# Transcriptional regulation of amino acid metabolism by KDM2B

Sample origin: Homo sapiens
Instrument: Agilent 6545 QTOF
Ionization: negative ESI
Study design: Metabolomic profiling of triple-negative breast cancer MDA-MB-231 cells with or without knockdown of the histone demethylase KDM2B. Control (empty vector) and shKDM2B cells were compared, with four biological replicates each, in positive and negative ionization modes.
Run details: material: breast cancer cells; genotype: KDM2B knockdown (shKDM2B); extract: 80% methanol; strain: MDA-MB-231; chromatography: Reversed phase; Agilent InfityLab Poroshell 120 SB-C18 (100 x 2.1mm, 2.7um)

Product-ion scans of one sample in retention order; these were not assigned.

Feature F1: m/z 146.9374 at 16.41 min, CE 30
Abundant [> 40 %]	71.985, 102.947, 111.935

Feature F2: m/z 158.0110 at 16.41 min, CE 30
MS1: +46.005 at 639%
Abundant [> 40 %]	130.017, 131.012
Less abundant [10–40 %]	114.987, 129.020, 158.011
Low abundance [≤ 10 %]	86.992, 92.994, 102.987

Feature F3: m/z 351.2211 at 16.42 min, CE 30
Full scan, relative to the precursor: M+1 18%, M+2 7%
Abundant [> 40 %]	351.222
Low abundance [≤ 10 %]	96.958, 219.027, 246.999

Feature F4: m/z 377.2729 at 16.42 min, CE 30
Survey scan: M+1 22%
Abundant [> 40 %]	153.821, 233.003, 292.984, 303.791, 309.753, 316.982, 356.992
Less abundant [10–40 %]	94.979, 108.062

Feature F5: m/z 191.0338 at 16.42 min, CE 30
Abundant [> 40 %]	102.947
Less abundant [10–40 %]	58.993, 146.937
Low abundance [≤ 10 %]	87.924, 103.919, 130.017, 160.842, 170.985

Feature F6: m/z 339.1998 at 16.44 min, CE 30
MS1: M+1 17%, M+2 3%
Abundant [> 40 %]	339.203
Low abundance [≤ 10 %]	71.084, 183.009, 271.230, 278.984, 298.992

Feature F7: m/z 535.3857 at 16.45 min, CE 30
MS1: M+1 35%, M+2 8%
Abundant [> 40 %]	489.379
Less abundant [10–40 %]	94.979, 490.388
Low abundance [≤ 10 %]	111.092, 172.162, 182.013, 418.827, 426.499, 514.976, 518.665

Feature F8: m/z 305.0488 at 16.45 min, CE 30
Abundant [> 40 %]	174.022, 287.040, 288.034
Less abundant [10–40 %]	130.016, 131.012, 134.036, 145.028, 155.144, 173.027, 175.019, 234.184, 244.982, 261.044, 262.038, 264.987, 286.041
Low abundance [≤ 10 %]	121.028, 154.991, 181.006, 220.983, 243.031, 244.026

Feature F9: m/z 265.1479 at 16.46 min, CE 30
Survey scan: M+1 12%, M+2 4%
Abundant [> 40 %]	265.148
Less abundant [10–40 %]	96.958
Low abundance [≤ 10 %]	103.000, 131.013, 133.017, 175.019, 219.027, 244.982

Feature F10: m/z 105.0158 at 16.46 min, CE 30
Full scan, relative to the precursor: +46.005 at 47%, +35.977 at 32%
Abundant [> 40 %]	53.379, 92.928, 93.857

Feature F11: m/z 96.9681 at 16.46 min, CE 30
Abundant [> 40 %]	78.957

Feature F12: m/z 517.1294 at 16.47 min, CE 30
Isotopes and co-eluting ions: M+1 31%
Abundant [> 40 %]	445.142, 473.139
Less abundant [10–40 %]	474.147, 517.131
Low abundance [≤ 10 %]	108.021, 446.149, 472.136

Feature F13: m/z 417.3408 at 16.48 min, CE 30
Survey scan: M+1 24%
Abundant [> 40 %]	149.026
Less abundant [10–40 %]	94.979, 272.996, 290.982, 345.249
Low abundance [≤ 10 %]	94.084, 141.989, 258.996, 266.984, 312.020, 356.979

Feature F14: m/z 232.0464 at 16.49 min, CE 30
Abundant [> 40 %]	232.047
Low abundance [≤ 10 %]	86.008, 87.005, 89.004, 100.025, 101.021, 102.004, 103.000, 115.919, 116.927, 143.035, 144.922, 185.874, 187.043, 187.870, 190.991, 192.990, 200.019, 204.899, 210.999, 213.868, 214.038

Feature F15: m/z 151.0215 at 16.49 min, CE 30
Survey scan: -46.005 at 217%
Abundant [> 40 %]	105.016, 131.012
Less abundant [10–40 %]	104.020, 130.017
Low abundance [≤ 10 %]	85.875, 115.001, 151.019

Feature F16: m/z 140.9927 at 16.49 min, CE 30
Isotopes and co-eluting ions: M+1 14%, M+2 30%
Abundant [> 40 %]	50.628, 53.778, 108.834

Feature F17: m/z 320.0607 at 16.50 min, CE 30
Abundant [> 40 %]	131.012, 174.024, 175.019, 188.038, 189.036, 288.034, 302.050
Less abundant [10–40 %]	130.017, 144.033, 173.027, 194.986, 214.994, 232.982, 238.992, 254.986, 276.055, 278.989, 287.039, 289.033, 298.992, 301.057, 303.049

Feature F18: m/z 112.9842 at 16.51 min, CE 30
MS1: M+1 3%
Abundant [> 40 %]	68.994
Low abundance [≤ 10 %]	70.741, 112.985

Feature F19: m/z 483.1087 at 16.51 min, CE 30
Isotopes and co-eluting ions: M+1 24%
Abundant [> 40 %]	439.120
Less abundant [10–40 %]	440.126, 483.104
Low abundance [≤ 10 %]	289.089, 395.126, 407.095

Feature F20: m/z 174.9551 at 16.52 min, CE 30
Abundant [> 40 %]	146.961
Less abundant [10–40 %]	160.975, 174.955
Low abundance [≤ 10 %]	111.005, 118.965, 154.991

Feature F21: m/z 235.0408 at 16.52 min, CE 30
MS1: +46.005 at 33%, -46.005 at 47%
Abundant [> 40 %]	103.000, 189.036, 218.031
Less abundant [10–40 %]	89.003, 102.004, 131.012, 145.028, 170.986, 174.022, 188.039, 194.986, 214.994, 217.033, 235.043
Low abundance [≤ 10 %]	88.007, 104.020, 105.016, 151.000, 159.008, 166.992, 191.014, 216.038

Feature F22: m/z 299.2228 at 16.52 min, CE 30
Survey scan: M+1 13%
Abundant [> 40 %]	281.211, 299.222
Less abundant [10–40 %]	237.221
Low abundance [≤ 10 %]	59.013, 151.016, 195.007, 214.994, 219.005, 238.227, 238.992, 253.253, 258.999, 278.984, 282.216

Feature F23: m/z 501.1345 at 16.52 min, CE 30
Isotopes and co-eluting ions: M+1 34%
Abundant [> 40 %]	501.140
Low abundance [≤ 10 %]	84.998, 254.100, 256.238, 340.135, 356.979, 480.997

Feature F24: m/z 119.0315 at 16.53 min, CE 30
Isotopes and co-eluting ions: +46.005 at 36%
Abundant [> 40 %]	68.825

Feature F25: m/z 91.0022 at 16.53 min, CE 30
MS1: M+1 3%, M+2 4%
Abundant [> 40 %]	68.136, 71.273
Less abundant [10–40 %]	53.203, 64.690, 77.592

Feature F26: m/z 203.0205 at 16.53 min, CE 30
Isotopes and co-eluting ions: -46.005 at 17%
Abundant [> 40 %]	158.011
Less abundant [10–40 %]	130.017, 157.015
Low abundance [≤ 10 %]	129.020

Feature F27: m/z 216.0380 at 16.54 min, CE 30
Abundant [> 40 %]	216.039
Less abundant [10–40 %]	171.030
Low abundance [≤ 10 %]	69.925, 85.012, 86.009, 87.005, 133.009, 142.037, 143.035, 152.996, 197.003, 199.025

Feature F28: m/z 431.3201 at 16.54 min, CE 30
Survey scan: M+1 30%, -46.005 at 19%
Abundant [> 40 %]	306.980, 330.983, 350.985, 356.251, 390.980, 410.987

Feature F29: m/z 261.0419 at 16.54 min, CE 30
Abundant [> 40 %]	130.017, 131.012
Less abundant [10–40 %]	129.020, 217.033, 218.031, 261.040
Low abundance [≤ 10 %]	219.027, 243.031, 244.026

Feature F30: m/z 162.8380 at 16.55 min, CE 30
Abundant [> 40 %]	162.838
Less abundant [10–40 %]	118.991
Low abundance [≤ 10 %]	58.972, 60.090, 61.009, 72.956, 84.991, 89.003, 92.994, 102.005, 114.998, 130.017, 131.012, 138.908, 142.991, 144.031, 145.028

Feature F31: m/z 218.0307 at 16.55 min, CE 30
Abundant [> 40 %]	218.031
Less abundant [10–40 %]	172.027, 173.022
Low abundance [≤ 10 %]	86.008, 87.005, 88.007, 89.003, 129.020, 130.017, 143.035, 144.032, 145.029, 171.030, 189.021, 198.998, 200.020, 201.016

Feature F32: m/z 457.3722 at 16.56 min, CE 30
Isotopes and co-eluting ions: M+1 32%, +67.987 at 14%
Abundant [> 40 %]	385.315, 457.371
Less abundant [10–40 %]	295.246, 313.258, 331.269
Low abundance [≤ 10 %]	314.259, 332.266, 367.307, 386.315

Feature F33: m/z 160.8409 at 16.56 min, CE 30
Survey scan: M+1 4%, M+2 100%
Abundant [> 40 %]	160.840
Low abundance [≤ 10 %]	57.033, 87.005, 99.043, 101.023, 105.016, 115.988, 116.927, 120.989, 130.017, 131.012, 131.983, 132.980, 142.925

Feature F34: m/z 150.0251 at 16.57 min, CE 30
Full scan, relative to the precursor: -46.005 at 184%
Abundant [> 40 %]	104.019, 105.016, 130.017, 131.012
Low abundance [≤ 10 %]	58.994, 65.081, 68.994, 78.999, 92.927, 103.000, 108.058, 122.951, 129.020

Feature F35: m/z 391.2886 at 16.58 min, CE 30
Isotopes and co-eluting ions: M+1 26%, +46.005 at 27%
Abundant [> 40 %]	391.288
Less abundant [10–40 %]	266.988, 286.993
Low abundance [≤ 10 %]	76.041, 76.969, 148.072, 160.840, 304.984

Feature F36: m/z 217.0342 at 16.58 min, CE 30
Abundant [> 40 %]	217.036
Less abundant [10–40 %]	172.027
Low abundance [≤ 10 %]	86.008, 87.005, 96.958, 113.003, 130.015, 133.009, 143.035, 144.031, 152.996, 171.030, 174.042, 176.997, 197.003, 199.024, 200.020

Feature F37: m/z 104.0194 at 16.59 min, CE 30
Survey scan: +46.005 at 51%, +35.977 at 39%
Abundant [> 40 %]	50.629, 60.368, 67.592, 71.676

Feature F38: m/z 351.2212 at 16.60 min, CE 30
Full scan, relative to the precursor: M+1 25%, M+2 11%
Abundant [> 40 %]	351.222
Low abundance [≤ 10 %]	96.958, 116.993, 206.985, 214.991, 218.242, 219.027, 226.995, 246.999, 283.262, 290.987, 331.000, 333.037

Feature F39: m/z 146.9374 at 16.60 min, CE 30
Abundant [> 40 %]	70.357, 102.947
Less abundant [10–40 %]	52.155, 56.205, 59.790, 79.893, 84.346, 97.723, 99.250, 137.241

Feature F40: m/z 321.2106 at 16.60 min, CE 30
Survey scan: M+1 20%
Abundant [> 40 %]	321.209
Low abundance [≤ 10 %]	96.958, 130.015, 131.012, 175.019, 189.036, 216.990, 236.997, 240.988, 254.986, 260.996, 281.002, 289.029, 303.049

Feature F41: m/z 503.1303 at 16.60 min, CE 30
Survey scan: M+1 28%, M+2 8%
Abundant [> 40 %]	503.135
Low abundance [≤ 10 %]	227.199, 467.337, 483.125

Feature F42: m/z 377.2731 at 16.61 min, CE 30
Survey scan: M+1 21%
Abundant [> 40 %]	233.003, 292.984, 316.982, 336.992, 356.979
Less abundant [10–40 %]	242.984, 288.991, 359.035

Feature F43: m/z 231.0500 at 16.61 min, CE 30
Abundant [> 40 %]	231.051
Low abundance [≤ 10 %]	59.012, 68.994, 86.008, 87.005, 99.924, 101.021, 115.919, 147.005, 167.033, 171.005, 182.985, 184.876, 185.874, 186.876, 187.871, 190.991, 200.019, 200.164, 211.001, 212.872, 213.868

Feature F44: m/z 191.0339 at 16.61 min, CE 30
Abundant [> 40 %]	102.947
Less abundant [10–40 %]	58.993, 146.937
Low abundance [≤ 10 %]	87.924, 103.919, 111.007, 130.017, 160.840, 170.987

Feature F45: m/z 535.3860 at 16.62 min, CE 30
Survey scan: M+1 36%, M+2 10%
Abundant [> 40 %]	489.380
Less abundant [10–40 %]	71.088, 94.979, 490.388
Low abundance [≤ 10 %]	122.975, 532.725

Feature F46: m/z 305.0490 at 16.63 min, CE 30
Abundant [> 40 %]	173.027, 174.024, 175.019, 287.040, 288.033
Less abundant [10–40 %]	130.015, 131.012, 145.028, 220.983, 234.187, 244.029, 244.983, 261.044, 262.039, 264.992, 286.041
Low abundance [≤ 10 %]	144.031, 181.008, 201.016, 216.990, 243.031, 302.789

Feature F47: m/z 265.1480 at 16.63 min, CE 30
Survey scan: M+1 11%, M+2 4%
Abundant [> 40 %]	265.148
Less abundant [10–40 %]	96.958
Low abundance [≤ 10 %]	68.994, 103.000, 112.984, 131.012, 132.021, 133.016, 154.988, 175.019, 181.008, 194.986, 204.991, 216.990, 218.019, 219.027, 221.030, 224.997, 233.043, 235.023, 244.982, 247.021

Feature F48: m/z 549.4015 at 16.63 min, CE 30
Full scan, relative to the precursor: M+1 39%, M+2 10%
Abundant [> 40 %]	503.393
Less abundant [10–40 %]	53.036, 195.159, 228.243, 340.981, 384.986, 461.274, 528.978

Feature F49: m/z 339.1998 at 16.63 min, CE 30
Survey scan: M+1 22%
Abundant [> 40 %]	339.203
Low abundance [≤ 10 %]	71.989, 99.007, 163.110, 194.986, 214.994, 240.259, 254.986, 271.230, 278.985, 298.992, 318.982

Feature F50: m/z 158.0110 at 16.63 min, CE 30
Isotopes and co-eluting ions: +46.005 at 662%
Abundant [> 40 %]	130.017, 131.012
Less abundant [10–40 %]	114.988, 129.020, 158.011
Low abundance [≤ 10 %]	92.995, 102.987, 113.002, 139.001

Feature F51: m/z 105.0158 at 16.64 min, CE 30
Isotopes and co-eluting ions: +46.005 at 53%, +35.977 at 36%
Abundant [> 40 %]	70.493
Less abundant [10–40 %]	58.250, 59.773, 66.789, 74.482, 87.176

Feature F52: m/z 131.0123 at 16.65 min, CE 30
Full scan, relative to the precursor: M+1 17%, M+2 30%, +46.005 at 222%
Abundant [> 40 %]	57.369, 59.331, 72.323, 79.696, 88.722, 106.987, 131.012

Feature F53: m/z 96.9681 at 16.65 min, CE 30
Abundant [> 40 %]	78.957

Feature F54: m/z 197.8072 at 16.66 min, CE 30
Abundant [> 40 %]	162.838, 197.808
Less abundant [10–40 %]	160.840

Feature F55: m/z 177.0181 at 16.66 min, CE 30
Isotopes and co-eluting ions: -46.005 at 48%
Abundant [> 40 %]	92.995, 113.001, 131.013, 132.012, 141.867, 177.017
Less abundant [10–40 %]	87.005, 102.005, 130.017, 145.028, 147.008
Low abundance [≤ 10 %]	61.905, 88.007, 133.006

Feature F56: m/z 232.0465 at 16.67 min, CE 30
Abundant [> 40 %]	232.047
Low abundance [≤ 10 %]	86.008, 87.005, 100.025, 101.021, 102.004, 103.000, 115.919, 131.012, 144.922, 166.992, 182.983, 185.874, 187.043, 187.871, 193.008, 200.019, 201.016, 204.988, 212.996, 213.868, 214.038

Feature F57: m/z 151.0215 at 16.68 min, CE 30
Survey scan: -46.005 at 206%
Abundant [> 40 %]	105.016, 131.012
Less abundant [10–40 %]	104.020, 130.017
Low abundance [≤ 10 %]	92.927, 122.950, 129.130

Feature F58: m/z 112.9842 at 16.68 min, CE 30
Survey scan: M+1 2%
Abundant [> 40 %]	68.994
Low abundance [≤ 10 %]	112.985

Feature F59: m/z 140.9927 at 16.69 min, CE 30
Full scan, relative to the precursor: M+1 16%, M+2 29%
Abundant [> 40 %]	65.429, 65.702, 66.353, 69.249, 70.527, 70.746, 72.952, 74.086

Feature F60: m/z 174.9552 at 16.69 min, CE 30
Abundant [> 40 %]	146.959
Less abundant [10–40 %]	174.956
Low abundance [≤ 10 %]	111.005, 118.965, 130.015, 154.991, 160.976

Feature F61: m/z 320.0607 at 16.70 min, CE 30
Abundant [> 40 %]	96.958
Less abundant [10–40 %]	174.024, 175.019, 302.051
Low abundance [≤ 10 %]	79.956, 130.015, 131.012, 186.997, 188.039, 189.036, 194.986, 214.994, 258.045, 260.996, 276.055, 287.039, 288.034, 301.057

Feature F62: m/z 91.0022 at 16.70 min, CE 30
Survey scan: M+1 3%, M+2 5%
Abundant [> 40 %]	60.765, 71.735

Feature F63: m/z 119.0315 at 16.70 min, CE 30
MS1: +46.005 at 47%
Abundant [> 40 %]	70.948
Less abundant [10–40 %]	64.039, 64.351, 66.141, 66.433, 91.221
